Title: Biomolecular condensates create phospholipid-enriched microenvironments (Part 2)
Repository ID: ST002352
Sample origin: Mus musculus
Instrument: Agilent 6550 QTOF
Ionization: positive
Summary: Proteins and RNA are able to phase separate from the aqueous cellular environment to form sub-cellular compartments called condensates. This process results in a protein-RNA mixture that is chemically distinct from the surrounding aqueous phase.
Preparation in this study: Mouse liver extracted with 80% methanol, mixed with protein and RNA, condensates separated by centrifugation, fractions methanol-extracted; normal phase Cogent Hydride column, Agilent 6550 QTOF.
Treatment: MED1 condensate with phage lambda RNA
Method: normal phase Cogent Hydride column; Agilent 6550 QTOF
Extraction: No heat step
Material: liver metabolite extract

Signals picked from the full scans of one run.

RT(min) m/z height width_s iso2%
1.72 264.1 9.4e4 48 -
1.72 531.3 7.5e4 3 -
1.72 514.3 7.1e4 3 -
1.72 764.5 6.9e4 3 -
1.72 466.2 6.4e4 3 -
1.72 603.4 5.6e4 6 -
1.72 599.5 5.0e4 4 -
1.72 887.6 4.8e4 4 -
1.72 656.5 3.9e4 4 -
1.72 99.0 3.9e4 4 -
1.72 361.3 3.9e4 4 -
1.72 316.1 3.8e4 23 -
1.74 728.6 9.4e4 5 -
1.75 292.1 3.4e5 53 -
1.75 808.4 9.4e4 9 -
1.75 59.1 8.0e4 13 -
1.75 257.2 5.8e4 8 -
1.75 174.1 4.2e4 18 -
1.77 307.1 8.7e6 17 2
1.77 614.5 2.3e5 6 -
1.77 329.1 9.2e4 12 -
1.77 345.1 5.6e4 11 -
1.77 700.6 5.4e4 5 -
1.78 600.5 5.9e4 6 -
1.78 678.5 4.9e4 4 -
1.80 686.5 3.9e4 6 -
1.82 772.6 1.6e5 5 -
1.83 658.5 2.1e5 7 -
1.85 744.6 5.5e4 6 -
1.88 331.1 3.2e5 279 -
1.90 145.1 3.7e4 94 -
1.93 816.6 6.9e4 11 -
1.95 419.1 4.2e4 39 -
2.00 201.1 1.3e5 72 -
2.02 271.2 4.2e4 122 -
2.03 213.2 3.9e4 125 -
2.03 213.1 3.6e4 26 -
2.05 415.2 8.5e4 46 -
2.05 702.5 6.8e4 19 -
2.05 241.2 6.3e4 22 -
2.05 297.2 5.4e4 120 -
2.05 297.3 5.1e4 119 -
2.05 241.2 5.1e4 125 -
2.05 283.3 5.0e4 120 -
2.05 353.2 5.0e4 128 -
2.05 327.3 4.6e4 117 -
2.05 271.2 4.4e4 109 -
2.05 308.2 4.1e4 17 -
2.05 432.2 3.8e4 44 -
2.07 269.2 6.9e4 110 -
2.07 313.3 5.8e4 119 -
2.07 285.2 5.3e4 106 -
2.07 299.3 4.9e4 47 -
2.07 227.2 4.9e4 125 -
2.07 285.2 4.3e4 101 -
2.07 315.3 3.8e4 42 -
2.08 325.3 3.8e4 111 -
2.10 311.3 3.8e4 119 -
2.12 255.2 5.6e4 125 -
2.17 609.1 5.5e4 104 -
2.17 227.2 5.3e4 44 -
2.17 283.2 4.7e4 123 -
2.20 114.1 5.2e4 18 -
2.21 146.1 1.4e5 13 -
2.23 218.1 4.7e4 17 -
2.30 614.5 3.9e4 25 -
2.31 860.7 4.9e4 17 -
2.33 230.2 3.9e4 60 -
2.40 250.1 7.7e5 24 -
2.40 746.6 4.5e4 18 -
2.41 158.1 4.7e4 12 -
2.48 89.1 2.2e5 47 -
2.53 658.5 4.1e4 23 -
2.56 537.3 7.8e4 18 -
2.65 123.1 7.9e6 18 -
2.65 373.0 1.0e5 15 -
2.68 904.7 4.0e4 15 -
2.73 298.1 1.6e5 25 -
2.73 255.2 6.3e4 115 -
2.86 241.2 6.5e4 105 -
2.86 142.0 4.3e4 17 -
2.91 158.1 1.5e5 13 -
2.93 176.1 2.1e5 12 -
3.01 638.1 5.6e4 135 -
3.09 61.0 2.1e5 19 -
3.09 948.7 3.7e4 14 -
3.11 901.2 5.7e4 123 -
3.12 195.1 1.9e5 15 -
3.26 930.2 7.5e4 92 -
3.31 139.1 7.4e4 18 -
3.32 121.0 4.3e4 100 -
3.36 121.1 3.7e4 40 -
3.41 89.1 1.9e5 71 -
3.47 285.2 3.9e4 28 -
3.70 137.0 1.0e6 19 -
3.70 250.1 7.1e4 18 -
3.70 256.2 5.9e4 18 -
3.72 239.1 1.9e5 17 -
3.75 269.1 2.3e5 22 -
3.75 537.2 8.1e4 15 -
3.75 138.0 6.2e4 22 -
4.00 268.1 2.1e5 17 -
4.03 160.1 3.1e5 318 -
4.05 296.1 7.2e4 306 -
4.10 132.1 1.2e5 307 -
4.10 346.0 1.1e5 37 -
4.10 317.1 7.0e4 36 -
4.10 153.1 6.5e4 16 -
4.10 251.0 6.2e4 24 -
4.27 235.1 1.3e5 143 -
4.43 283.2 5.4e4 20 -
4.45 300.2 8.6e4 21 -
4.53 189.1 1.4e5 146 -
4.68 638.1 4.9e4 138 -
4.75 227.2 3.9e4 34 -
4.88 901.2 4.3e4 45 -
4.99 332.1 4.3e4 267 -
5.24 867.2 1.8e5 14 17
5.26 288.1 5.8e5 16 5
5.26 575.1 1.0e5 12 -
5.26 270.1 5.0e4 16 -
5.26 1154.3 4.2e4 9 -
5.34 344.2 1.1e5 18 -
5.34 925.2 3.7e4 22 -
5.37 136.1 2.5e5 14 -
5.37 764.5 5.1e4 43 -
5.82 930.2 1.1e5 71 -
5.82 59.1 4.7e4 102 -
5.97 388.3 9.3e4 14 -
6.00 931.2 4.2e4 69 -
6.17 159.1 1.1e5 170 -
6.25 129.1 4.3e4 145 -
6.32 766.5 4.0e4 9 -
6.33 764.5 8.8e4 11 -
6.51 432.3 6.5e4 13 -
6.51 744.6 4.3e4 6 -
6.53 716.5 4.3e4 4 -
6.55 718.5 3.9e4 5 -
6.65 1085.2 7.6e4 11 -
6.65 1210.3 4.8e4 8 -
6.66 126.0 8.7e5 11 5
6.66 668.1 2.1e5 11 18
6.66 251.0 5.3e4 7 -
6.68 960.2 9.2e4 14 -
6.70 835.2 1.4e5 17 -
6.83 173.1 4.5e4 157 -
6.88 143.1 1.5e5 144 -
7.00 476.3 4.6e4 10 -
7.08 284.1 1.7e5 19 -
7.52 921.2 1.9e5 9 -
7.52 317.1 8.0e4 10 -
7.52 901.2 6.6e4 14 -
7.52 609.1 5.7e4 11 -
7.84 293.1 2.3e7 426 3
7.84 526.3 4.1e4 5 -
7.91 247.1 1.1e5 120 -
7.91 233.1 6.2e4 103 -
8.04 189.1 2.9e5 144 -
8.04 351.2 5.4e4 144 -
8.04 454.3 4.4e4 5 -
8.05 900.2 6.7e4 20 -
8.22 166.1 3.0e5 8 -
8.22 120.1 8.6e4 8 -
8.22 129.1 4.1e4 60 -
8.30 59.1 5.2e4 100 -
8.32 187.1 2.0e5 175 -
8.32 182.1 1.5e5 8 -
8.40 574.1 1.6e5 14 -
8.42 371.1 2.0e5 55 -
8.48 176.1 3.3e5 12 -
8.48 190.1 2.0e5 12 -
8.48 130.1 5.7e4 12 -
8.48 102.1 5.5e4 16 -
8.50 284.1 9.4e4 12 -
8.52 194.1 4.8e5 11 -
8.52 350.1 5.3e4 7 -
8.55 321.1 7.6e4 25 -
8.57 666.1 6.9e4 19 -
8.57 133.0 3.9e4 6 -
8.58 150.1 2.1e5 9 -
8.62 132.1 1.3e6 8 -
8.62 86.1 2.6e5 8 -
8.63 131.1 7.3e4 63 -
8.68 331.1 4.8e5 43 9
8.68 235.1 1.9e5 38 -
8.70 315.1 4.6e5 37 -
8.70 854.6 5.0e4 10 -
8.77 274.1 1.2e5 10 -
8.80 371.3 6.0e4 9 -
8.81 132.1 1.1e6 8 -
8.81 86.1 3.1e5 8 -
8.83 832.6 4.9e5 9 -
8.83 834.6 4.5e5 9 15
8.83 830.6 1.7e5 10 -
8.83 178.1 1.5e5 10 -
8.83 162.1 9.8e4 8 -
8.83 910.6 7.9e4 11 -
8.83 912.6 6.8e4 12 21
8.88 810.6 7.1e5 11 17
8.88 888.6 1.1e5 12 21
